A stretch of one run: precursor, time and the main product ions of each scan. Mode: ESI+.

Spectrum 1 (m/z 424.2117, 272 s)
x <- c(95.086, 109.101, 119.086, 128.070, 155.085, 159.080, 196.112, 197.096, 199.111, 220.112, 224.106, 225.163, 248.106, 253.158, 263.178, 276.175, 284.127, 288.174, 290.190, 291.172, 299.164, 300.172, 309.184, 318.185, 324.159, 336.194, 378.206, 379.207)
I <- c(154, 94, 837, 97, 558, 582, 100, 96, 96, 192, 204, 365, 328, 1000, 111, 101, 96, 112, 320, 163, 301, 174, 271, 486, 259, 221, 687, 114)

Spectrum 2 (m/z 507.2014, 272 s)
x <- c(59.050, 99.081, 109.101, 171.080, 172.087, 185.096, 197.096, 209.044, 209.096, 209.132, 210.048, 211.111, 221.044, 222.051, 224.156, 237.127, 251.142, 252.151, 355.080, 381.095, 393.133, 395.112, 405.131, 409.126, 421.127, 423.142, 449.160, 507.199)
I <- c(46, 96, 48, 46, 41, 47, 44, 1000, 54, 48, 60, 50, 172, 103, 40, 55, 45, 94, 156, 147, 65, 135, 63, 65, 447, 54, 52, 93)

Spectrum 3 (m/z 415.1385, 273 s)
x <- c(105.070, 133.065, 135.080, 137.060, 147.080, 150.067, 153.054, 163.075, 165.091, 178.099, 193.086, 209.044, 210.048)
I <- c(62, 212, 42, 41, 47, 80, 43, 51, 404, 148, 32, 1000, 56)

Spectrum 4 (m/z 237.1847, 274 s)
x <- c(53.003, 55.935, 69.070, 71.050, 81.070, 89.060, 93.070, 95.086, 105.070, 107.086, 109.101, 119.085, 121.101, 123.117, 127.112, 133.101, 145.101, 147.117, 148.120, 149.132, 151.111, 159.116, 179.143, 183.912, 201.164, 203.938, 213.922, 219.174)
I <- c(87, 59, 51, 1000, 115, 322, 183, 70, 67, 144, 131, 56, 122, 39, 185, 34, 126, 382, 35, 433, 69, 52, 66, 67, 41, 38, 91, 119)

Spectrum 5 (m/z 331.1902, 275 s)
x <- c(81.071, 95.086, 97.065, 107.086, 109.065, 121.065, 147.080, 159.080, 161.096, 171.080, 173.096, 175.111, 185.096, 187.112, 197.096, 201.090, 201.127, 211.112, 213.127, 215.144, 225.127, 227.143, 229.122, 253.159, 255.138, 271.169, 285.853, 331.188)
I <- c(127, 67, 130, 64, 62, 100, 771, 137, 1000, 116, 319, 170, 245, 682, 84, 89, 63, 203, 100, 78, 107, 67, 87, 293, 62, 104, 75, 77)

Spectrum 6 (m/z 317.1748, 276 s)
x <- c(60.045, 64.934, 69.070, 111.080, 169.101, 173.096, 175.075, 189.091, 197.096, 201.091, 202.094, 211.111, 215.107, 224.118, 225.127, 239.143, 240.146, 243.101, 243.138, 267.137, 317.172)
I <- c(77, 68, 109, 51, 37, 44, 41, 82, 45, 1000, 60, 39, 91, 81, 329, 380, 47, 325, 62, 50, 49)

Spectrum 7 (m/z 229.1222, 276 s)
x <- c(55.055, 67.055, 79.055, 81.034, 83.050, 85.029, 91.055, 99.044, 105.070, 115.054, 117.070, 118.073, 129.070, 131.085, 133.065, 141.070, 143.085, 144.089, 155.085, 161.096, 167.085, 169.101, 183.082, 183.117, 184.120, 193.101, 211.111, 229.122)
I <- c(68, 71, 49, 43, 174, 85, 295, 112, 44, 43, 776, 44, 161, 206, 89, 360, 1000, 70, 127, 73, 211, 259, 41, 472, 42, 89, 83, 78)

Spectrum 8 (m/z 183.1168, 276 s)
x <- c(55.055, 67.055, 91.055, 105.034, 113.964, 115.054, 117.070, 118.967, 129.070, 131.974, 132.959, 141.070, 142.073, 155.085, 155.975, 168.093, 177.956, 183.117)
I <- c(40, 98, 51, 63, 191, 39, 161, 41, 87, 44, 41, 993, 63, 383, 96, 63, 43, 1000)

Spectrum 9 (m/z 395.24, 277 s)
x <- c(57.070, 96.081, 98.097, 182.154, 195.099, 311.117, 312.121, 335.218, 395.240)
I <- c(30, 33, 1000, 147, 92, 535, 41, 58, 68)

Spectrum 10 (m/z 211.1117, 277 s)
x <- c(55.018, 57.034, 67.055, 79.055, 81.034, 83.049, 91.054, 115.054, 117.070, 129.070, 133.065, 141.070, 142.073, 143.085, 144.088, 155.085, 165.070, 167.085, 168.089, 169.065, 169.101, 178.077, 181.101, 183.080, 183.116, 193.101, 194.104, 211.111)
I <- c(44, 69, 81, 73, 55, 144, 174, 100, 238, 333, 63, 592, 47, 645, 52, 223, 58, 938, 91, 43, 188, 219, 62, 356, 367, 801, 74, 1000)

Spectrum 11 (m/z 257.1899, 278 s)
x <- c(55.055, 57.071, 69.070, 83.086, 97.101, 111.117, 121.065, 123.117, 135.080, 147.080, 149.096, 159.080, 161.096, 162.099, 173.096, 174.099, 175.112, 187.112, 188.115, 201.127, 215.143, 257.189)
I <- c(127, 77, 228, 140, 172, 33, 347, 44, 71, 330, 58, 276, 564, 46, 1000, 69, 214, 491, 34, 297, 84, 190)

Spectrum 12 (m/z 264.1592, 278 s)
x <- c(57.071, 93.034, 95.049, 111.044, 123.044, 124.047, 149.023, 166.050, 167.053, 209.133, 264.159)
I <- c(165, 58, 220, 119, 988, 44, 240, 1000, 56, 33, 146)

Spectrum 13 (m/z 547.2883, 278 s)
x <- c(459.235, 460.238, 469.255, 470.259, 487.266, 488.270)
I <- c(535, 70, 1000, 163, 420, 63)

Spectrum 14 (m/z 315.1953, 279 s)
x <- c(55.055, 60.045, 69.071, 81.070, 83.086, 95.086, 107.086, 109.102, 119.086, 131.085, 133.101, 135.080, 143.085, 145.101, 157.101, 161.096, 171.117, 173.096, 185.096, 185.132, 213.091, 213.127, 227.143, 227.178, 255.174, 256.177, 269.153, 315.195)
I <- c(96, 217, 182, 125, 160, 217, 105, 134, 153, 812, 111, 260, 232, 263, 874, 174, 337, 156, 102, 145, 124, 107, 113, 126, 952, 104, 358, 1000)

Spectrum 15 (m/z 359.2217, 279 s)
x <- c(95.086, 107.086, 109.102, 119.086, 121.101, 133.101, 145.101, 157.101, 159.117, 161.096, 169.101, 171.117, 183.117, 185.132, 187.112, 197.095, 197.132, 199.148, 211.112, 211.148, 213.127, 215.107, 225.127, 239.179, 253.195, 281.190, 299.201, 341.211)
I <- c(332, 224, 156, 222, 205, 221, 153, 216, 225, 157, 281, 484, 523, 438, 145, 144, 525, 147, 185, 307, 202, 167, 142, 622, 510, 484, 198, 1000)

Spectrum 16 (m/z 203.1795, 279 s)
x <- c(55.055, 67.055, 69.070, 81.070, 83.086, 84.960, 91.054, 93.070, 95.086, 105.070, 107.086, 109.101, 119.086, 121.101, 123.117, 133.101, 135.117, 145.101, 147.117, 148.121, 157.102, 159.117, 160.122, 161.096, 161.133, 175.148, 203.179)
I <- c(44, 78, 139, 295, 59, 110, 69, 121, 731, 382, 297, 457, 465, 319, 125, 546, 80, 53, 952, 74, 57, 65, 29, 29, 270, 116, 1000)

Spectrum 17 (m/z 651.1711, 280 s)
x <- c(138.067, 153.055, 165.054, 181.086, 191.070, 193.049, 194.053, 209.044, 209.080, 219.065, 220.037, 221.044, 235.060, 327.049, 342.073, 385.092, 429.082, 430.084)
I <- c(31, 30, 326, 92, 34, 820, 47, 390, 35, 49, 52, 459, 94, 35, 135, 79, 1000, 105)

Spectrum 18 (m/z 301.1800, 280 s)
x <- c(83.049, 95.086, 97.065, 107.086, 109.101, 119.086, 121.101, 133.101, 137.096, 149.060, 149.096, 151.111, 159.117, 173.096, 175.112, 185.096, 187.112, 189.091, 199.112, 201.127, 203.107, 213.127, 215.106, 227.143, 241.122, 241.158, 283.169, 301.180)
I <- c(16, 17, 30, 13, 29, 15, 14, 15, 19, 112, 14, 17, 13, 13, 70, 13, 16, 28, 79, 13, 17, 15, 36, 33, 16, 18, 16, 1000)

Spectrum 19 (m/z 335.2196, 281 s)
x <- c(52.939, 68.022, 69.070, 81.070, 95.086, 105.070, 119.086, 121.101, 123.116, 145.100, 147.116, 173.133, 186.875, 275.081, 304.800, 335.219)
I <- c(50, 53, 80, 90, 103, 68, 91, 61, 79, 57, 57, 52, 51, 60, 60, 1000)

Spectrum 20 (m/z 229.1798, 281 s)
x <- c(55.055, 57.034, 57.071, 58.066, 65.022, 67.055, 69.070, 71.086, 81.070, 83.050, 83.086, 85.029, 85.102, 89.060, 95.086, 103.076, 109.101, 117.070, 131.085, 137.132, 141.070, 143.086, 155.143, 169.101, 173.153, 183.117, 229.178)
I <- c(274, 589, 672, 93, 86, 206, 151, 1000, 443, 522, 65, 434, 646, 226, 524, 127, 85, 85, 50, 55, 53, 140, 183, 86, 105, 73, 241)

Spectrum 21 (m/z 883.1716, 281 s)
x <- c(163.039, 165.055, 178.062, 180.078, 191.070, 193.049, 194.053, 205.049, 206.057, 209.044, 219.065, 220.037, 220.072, 221.044, 222.051, 235.060, 326.078, 342.073, 379.081, 380.089, 385.091, 413.086, 414.097, 429.081, 430.085, 439.101, 441.081, 649.121)
I <- c(38, 365, 36, 94, 204, 901, 53, 105, 68, 452, 274, 55, 129, 569, 74, 95, 58, 156, 42, 34, 45, 534, 49, 1000, 118, 38, 43, 42)

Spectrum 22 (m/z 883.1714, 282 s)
x <- c(153.055, 165.055, 166.058, 178.063, 180.078, 191.070, 193.049, 194.053, 205.050, 206.057, 209.044, 210.048, 219.065, 220.037, 220.072, 221.044, 222.049, 235.060, 326.078, 342.073, 343.078, 379.080, 380.089, 385.090, 413.086, 414.094, 429.082, 430.085)
I <- c(39, 420, 46, 47, 109, 232, 1000, 145, 112, 58, 508, 70, 315, 74, 139, 640, 132, 102, 68, 163, 56, 55, 48, 45, 469, 135, 965, 332)

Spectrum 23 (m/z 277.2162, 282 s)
x <- c(55.055, 57.071, 67.055, 69.070, 79.055, 81.070, 83.086, 85.065, 91.055, 93.070, 95.086, 105.070, 107.086, 109.101, 119.086, 121.101, 127.112, 133.101, 135.117, 137.096, 147.117, 149.132, 151.112, 159.117, 161.132, 177.127, 259.206, 277.216)
I <- c(268, 812, 733, 297, 612, 786, 237, 681, 193, 1000, 584, 305, 731, 408, 305, 590, 160, 323, 607, 452, 269, 397, 186, 281, 164, 530, 158, 877)

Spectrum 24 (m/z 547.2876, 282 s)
x <- c(251.089, 267.085, 269.099, 318.206, 469.255, 487.267, 488.272, 547.287)
I <- c(70, 101, 53, 59, 152, 1000, 117, 67)

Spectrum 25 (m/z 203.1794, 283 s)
x <- c(55.055, 64.073, 67.055, 69.070, 79.055, 81.070, 83.086, 84.960, 91.055, 93.070, 95.086, 105.070, 107.086, 109.101, 119.086, 121.101, 123.117, 133.101, 135.117, 145.101, 147.117, 148.120, 159.116, 160.123, 161.132, 175.148, 180.107, 203.179)
I <- c(34, 50, 45, 121, 29, 361, 44, 37, 61, 122, 500, 315, 265, 338, 266, 186, 74, 425, 41, 45, 878, 52, 42, 60, 262, 83, 58, 1000)

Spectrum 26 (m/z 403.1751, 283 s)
x <- c(105.070, 118.042, 121.065, 124.052, 133.065, 135.080, 150.068, 151.075, 154.062, 161.059, 163.075, 165.091, 177.055, 181.050, 181.086, 193.086, 194.090, 209.081, 210.089)
I <- c(145, 89, 47, 98, 275, 58, 100, 45, 63, 73, 47, 279, 56, 98, 257, 1000, 76, 113, 205)

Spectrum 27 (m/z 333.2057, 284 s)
x <- c(67.055, 81.070, 93.070, 95.086, 97.065, 105.070, 107.086, 109.065, 109.101, 119.086, 121.101, 123.080, 123.117, 133.101, 135.080, 135.117, 137.096, 145.101, 149.096, 151.075, 151.112, 159.117, 161.096, 161.133, 163.112, 165.091, 171.117, 191.142)
I <- c(379, 1000, 462, 472, 309, 414, 865, 502, 995, 597, 826, 363, 375, 509, 445, 310, 532, 368, 848, 330, 348, 433, 302, 282, 352, 451, 265, 257)

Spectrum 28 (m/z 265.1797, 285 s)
x <- c(57.071, 69.070, 81.070, 83.086, 95.086, 105.070, 109.101, 119.086, 131.086, 133.101, 145.101, 147.117, 151.075, 159.117, 161.132, 166.050, 177.091, 177.127, 187.148, 191.107, 201.164, 203.180, 205.122, 219.174, 229.158, 247.169, 248.173, 265.179)
I <- c(60, 56, 86, 85, 177, 91, 125, 85, 74, 87, 218, 140, 81, 124, 75, 59, 134, 57, 144, 148, 261, 60, 207, 65, 90, 750, 62, 1000)

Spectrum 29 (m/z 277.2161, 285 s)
x <- c(55.055, 57.070, 67.055, 69.070, 79.055, 81.070, 83.086, 85.065, 91.055, 93.070, 95.086, 105.070, 107.086, 109.101, 111.080, 119.086, 121.101, 131.086, 133.101, 135.117, 137.096, 147.117, 149.132, 159.117, 161.132, 177.127, 259.168, 277.216)
I <- c(191, 161, 477, 242, 424, 549, 174, 154, 168, 1000, 495, 274, 663, 219, 141, 182, 527, 84, 229, 521, 134, 267, 347, 83, 182, 82, 241, 427)

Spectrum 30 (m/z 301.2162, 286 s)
x <- c(64.886, 81.070, 83.050, 95.086, 107.086, 109.065, 109.101, 111.081, 121.101, 123.080, 123.117, 133.101, 135.117, 137.096, 137.133, 147.116, 149.096, 150.099, 151.112, 163.111, 165.127, 173.132, 189.127, 191.143, 227.143, 241.158, 283.205, 301.216)
I <- c(46, 148, 51, 61, 82, 124, 127, 147, 202, 60, 654, 142, 80, 148, 48, 96, 1000, 58, 126, 211, 88, 61, 62, 68, 49, 70, 99, 298)

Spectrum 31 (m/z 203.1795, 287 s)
x <- c(55.055, 67.055, 69.070, 81.070, 83.086, 84.960, 91.054, 93.070, 95.086, 105.070, 107.086, 109.101, 119.086, 121.101, 123.117, 133.101, 135.117, 145.101, 146.104, 147.117, 148.120, 159.117, 160.121, 161.133, 162.136, 175.112, 175.148, 203.179)
I <- c(50, 70, 118, 331, 42, 90, 71, 119, 519, 429, 251, 339, 379, 229, 91, 402, 41, 39, 39, 945, 74, 42, 70, 309, 41, 62, 88, 1000)

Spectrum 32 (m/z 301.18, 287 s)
x <- c(74.060, 81.070, 83.050, 95.086, 107.086, 109.065, 109.101, 111.081, 121.101, 123.081, 123.117, 133.101, 135.117, 137.096, 147.117, 149.096, 151.111, 163.112, 165.127, 173.132, 175.112, 189.127, 191.143, 213.163, 241.159, 258.161, 283.205, 301.179)
I <- c(66, 161, 61, 101, 104, 141, 122, 157, 213, 57, 660, 164, 75, 142, 78, 1000, 137, 221, 111, 74, 65, 51, 72, 54, 61, 52, 113, 475)

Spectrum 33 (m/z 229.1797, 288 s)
x <- c(55.055, 57.034, 57.071, 67.055, 69.070, 71.086, 72.089, 81.070, 83.050, 83.086, 85.029, 85.102, 89.060, 95.086, 103.076, 117.091, 137.133, 155.143, 173.153, 229.179)
I <- c(147, 585, 674, 172, 127, 1000, 32, 502, 218, 58, 162, 648, 230, 612, 153, 33, 62, 195, 157, 293)

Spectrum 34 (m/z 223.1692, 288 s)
x <- c(69.070, 71.050, 81.070, 89.060, 93.070, 95.086, 97.065, 99.081, 107.086, 109.101, 119.086, 121.065, 121.101, 125.096, 133.101, 135.117, 137.096, 145.101, 149.096, 149.132, 155.975, 156.983, 163.111, 177.163, 177.956, 187.148, 205.158, 223.168)
I <- c(143, 856, 254, 113, 301, 274, 227, 100, 721, 275, 131, 121, 225, 766, 260, 374, 1000, 206, 146, 79, 356, 109, 256, 130, 257, 173, 537, 219)

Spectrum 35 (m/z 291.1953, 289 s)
x <- c(55.055, 57.071, 67.055, 69.070, 79.055, 81.070, 85.065, 91.055, 93.070, 95.049, 95.086, 105.070, 107.049, 107.086, 109.101, 119.086, 135.080, 137.096, 145.101, 147.080, 149.096, 163.112, 165.091, 171.116, 179.107, 207.138, 245.189, 291.195)
I <- c(85, 1000, 231, 86, 146, 203, 824, 98, 163, 220, 123, 84, 140, 101, 242, 166, 93, 264, 136, 112, 96, 165, 113, 85, 160, 180, 143, 197)

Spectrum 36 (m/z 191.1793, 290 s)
x <- c(55.055, 57.070, 60.045, 67.055, 69.070, 79.055, 81.070, 83.086, 91.054, 93.070, 95.086, 97.101, 105.070, 105.963, 107.086, 109.101, 121.101, 123.117, 131.085, 133.101, 135.117, 136.121, 145.101, 149.133, 163.028, 191.179)
I <- c(152, 96, 134, 81, 373, 85, 443, 223, 30, 459, 804, 237, 92, 129, 892, 704, 953, 97, 34, 66, 1000, 34, 32, 201, 67, 651)

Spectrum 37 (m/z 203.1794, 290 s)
x <- c(63.977, 67.055, 69.070, 81.070, 91.055, 93.070, 95.086, 105.070, 107.086, 109.101, 119.086, 121.101, 123.117, 133.101, 135.117, 147.117, 148.120, 161.132, 175.148, 203.179)
I <- c(47, 38, 64, 161, 51, 91, 362, 222, 295, 218, 167, 176, 47, 249, 34, 1000, 65, 157, 65, 848)

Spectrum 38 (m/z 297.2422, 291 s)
x <- c(57.071, 60.045, 63.982, 67.055, 69.070, 71.086, 81.070, 83.086, 85.102, 93.070, 95.086, 97.065, 97.101, 99.081, 105.070, 107.086, 109.101, 111.080, 113.096, 121.101, 133.101, 147.117, 173.096, 185.096, 199.111, 211.112, 213.127, 279.174)
I <- c(155, 232, 155, 348, 260, 1000, 624, 187, 310, 189, 528, 219, 160, 797, 177, 203, 249, 156, 211, 175, 190, 363, 302, 418, 559, 544, 176, 205)

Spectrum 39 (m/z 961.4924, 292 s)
x <- c(437.193, 438.196, 487.266, 488.270)
I <- c(1000, 127, 446, 62)

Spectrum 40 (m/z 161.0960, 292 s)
x <- c(65.003, 69.070, 78.931, 81.070, 91.055, 93.070, 96.942, 105.070, 106.074, 111.969, 114.956, 119.086, 119.957, 121.065, 133.065, 133.101, 137.968, 138.034, 143.086, 146.072, 161.096)
I <- c(8, 5, 11, 10, 18, 10, 5, 112, 6, 9, 5, 60, 40, 21, 14, 111, 6, 6, 7, 57, 1000)

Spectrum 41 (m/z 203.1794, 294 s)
x <- c(55.055, 64.037, 67.055, 69.070, 81.070, 84.960, 91.054, 93.070, 95.086, 105.070, 107.086, 109.101, 119.086, 121.101, 123.117, 133.101, 135.117, 145.101, 147.117, 148.119, 160.122, 161.132, 175.148, 203.179)
I <- c(39, 48, 58, 96, 216, 33, 81, 111, 484, 348, 250, 372, 333, 200, 90, 345, 52, 31, 1000, 62, 31, 215, 84, 1000)

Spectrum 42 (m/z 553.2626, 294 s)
x <- c(114.092, 123.005, 153.052, 169.047, 209.045, 222.063, 227.789, 241.069, 245.150, 246.830, 261.146, 263.162, 267.083, 278.871, 335.146, 363.141, 391.172, 405.189, 421.183, 433.184, 434.185, 435.196, 475.228, 475.295, 489.243)
I <- c(77, 101, 569, 134, 73, 57, 68, 81, 218, 63, 86, 67, 722, 64, 534, 832, 236, 667, 259, 1000, 84, 122, 323, 61, 94)

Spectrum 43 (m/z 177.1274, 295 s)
x <- c(55.019, 55.055, 67.055, 69.070, 79.055, 81.070, 83.050, 83.086, 91.055, 93.070, 95.049, 95.086, 105.070, 107.049, 107.086, 109.065, 109.101, 117.070, 119.086, 121.065, 121.101, 131.085, 133.101, 135.080, 135.117, 149.132, 159.117, 177.127)
I <- c(67, 64, 143, 59, 167, 271, 43, 40, 78, 328, 114, 184, 85, 237, 287, 61, 140, 224, 96, 87, 136, 159, 108, 133, 81, 273, 366, 1000)

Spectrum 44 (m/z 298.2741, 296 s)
x <- c(55.055, 56.050, 57.070, 58.029, 60.045, 67.055, 69.070, 71.086, 79.055, 81.070, 82.066, 83.086, 91.055, 93.070, 95.086, 97.101, 105.070, 107.086, 109.101, 119.086, 121.101, 123.117, 133.101, 135.117, 250.253, 262.253, 280.263, 281.266)
I <- c(236, 251, 157, 139, 123, 587, 505, 107, 336, 684, 195, 302, 189, 329, 629, 206, 149, 231, 295, 185, 241, 99, 180, 150, 377, 181, 1000, 91)

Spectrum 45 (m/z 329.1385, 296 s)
x <- c(181.064, 195.117, 199.075, 205.101, 208.088, 213.055, 213.090, 214.062, 215.034, 223.111, 224.115, 227.070, 228.074, 233.096, 236.083, 241.049, 241.085, 241.122, 251.106, 252.110, 254.093, 255.065, 255.101, 269.117, 270.123, 273.075, 279.102, 297.112)
I <- c(53, 205, 332, 69, 52, 144, 64, 67, 61, 985, 92, 755, 67, 109, 64, 107, 79, 222, 1000, 88, 92, 101, 48, 983, 218, 158, 60, 78)

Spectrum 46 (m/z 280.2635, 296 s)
x <- c(55.055, 56.050, 57.071, 58.029, 67.055, 69.070, 71.086, 79.055, 81.070, 82.066, 83.086, 86.061, 91.055, 93.070, 94.066, 95.086, 97.102, 98.060, 100.076, 105.070, 107.086, 109.101, 119.086, 121.101, 133.101, 250.253, 262.253, 280.263)
I <- c(231, 248, 118, 118, 573, 389, 93, 243, 637, 205, 260, 108, 166, 252, 104, 633, 127, 92, 97, 115, 173, 258, 162, 169, 102, 275, 193, 1000)

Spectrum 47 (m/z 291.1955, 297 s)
x <- c(57.034, 57.071, 67.055, 71.086, 79.055, 81.070, 85.065, 91.055, 93.070, 95.050, 95.086, 99.081, 105.070, 107.049, 107.086, 109.065, 119.085, 131.086, 133.102, 135.080, 145.101, 151.112, 161.096, 175.112, 177.091, 193.122, 245.190, 291.195)
I <- c(181, 202, 209, 1000, 146, 231, 189, 151, 238, 209, 282, 747, 137, 248, 191, 156, 148, 204, 143, 231, 188, 260, 166, 218, 174, 386, 154, 444)

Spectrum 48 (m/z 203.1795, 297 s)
x <- c(55.055, 67.055, 69.070, 79.055, 81.070, 83.086, 84.960, 91.055, 93.070, 95.086, 105.070, 107.086, 109.101, 119.086, 121.101, 123.117, 133.101, 145.101, 147.117, 148.120, 159.116, 161.132, 175.148, 203.179)
I <- c(45, 39, 87, 30, 247, 35, 49, 64, 115, 451, 363, 244, 327, 286, 189, 67, 335, 36, 1000, 70, 32, 185, 84, 914)

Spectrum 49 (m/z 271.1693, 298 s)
x <- c(55.055, 69.034, 69.070, 81.070, 83.050, 95.086, 107.086, 109.101, 111.081, 119.086, 121.065, 135.080, 147.080, 159.081, 161.096, 173.096, 175.112, 185.096, 187.112, 199.112, 201.091, 211.111, 213.127, 225.127, 227.143, 238.135, 253.158, 271.169)
I <- c(121, 338, 115, 114, 121, 228, 98, 315, 507, 98, 277, 127, 186, 185, 447, 146, 113, 1000, 98, 618, 115, 206, 220, 129, 329, 251, 393, 601)

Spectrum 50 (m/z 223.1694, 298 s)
x <- c(67.055, 69.070, 71.050, 81.070, 89.060, 93.070, 95.086, 97.065, 107.086, 109.101, 119.086, 121.101, 125.096, 133.101, 135.117, 137.096, 145.101, 147.116, 149.096, 149.132, 155.975, 156.982, 163.112, 177.163, 177.956, 187.148, 205.159, 223.169)
I <- c(112, 219, 865, 310, 111, 386, 303, 235, 888, 344, 146, 266, 853, 289, 447, 1000, 189, 97, 132, 102, 352, 109, 363, 112, 241, 172, 529, 231)

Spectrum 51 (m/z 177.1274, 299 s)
x <- c(55.018, 55.055, 67.055, 69.070, 79.055, 81.070, 83.086, 91.055, 93.070, 95.049, 95.086, 105.070, 107.049, 107.086, 109.065, 109.101, 117.070, 119.086, 121.065, 121.101, 131.085, 133.101, 135.080, 135.116, 149.132, 153.937, 159.117, 177.127)
I <- c(47, 59, 140, 64, 151, 254, 54, 83, 252, 104, 169, 73, 190, 279, 45, 123, 181, 87, 90, 190, 154, 113, 116, 90, 170, 43, 285, 1000)

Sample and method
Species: Euphorbiaceae
Acquired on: Q-Exactive Plus
Preparation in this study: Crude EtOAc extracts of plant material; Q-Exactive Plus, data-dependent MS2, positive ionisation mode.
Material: plant crude extract
Extract: ethyl acetate
Method: Q-Exactive Plus, ddMS2, positive mode
Setting: New Caledonia
Dataset: New Caledonian Euphorbiaceae part1
Keywords: euphorbiaceae, new-caledonia
MassIVE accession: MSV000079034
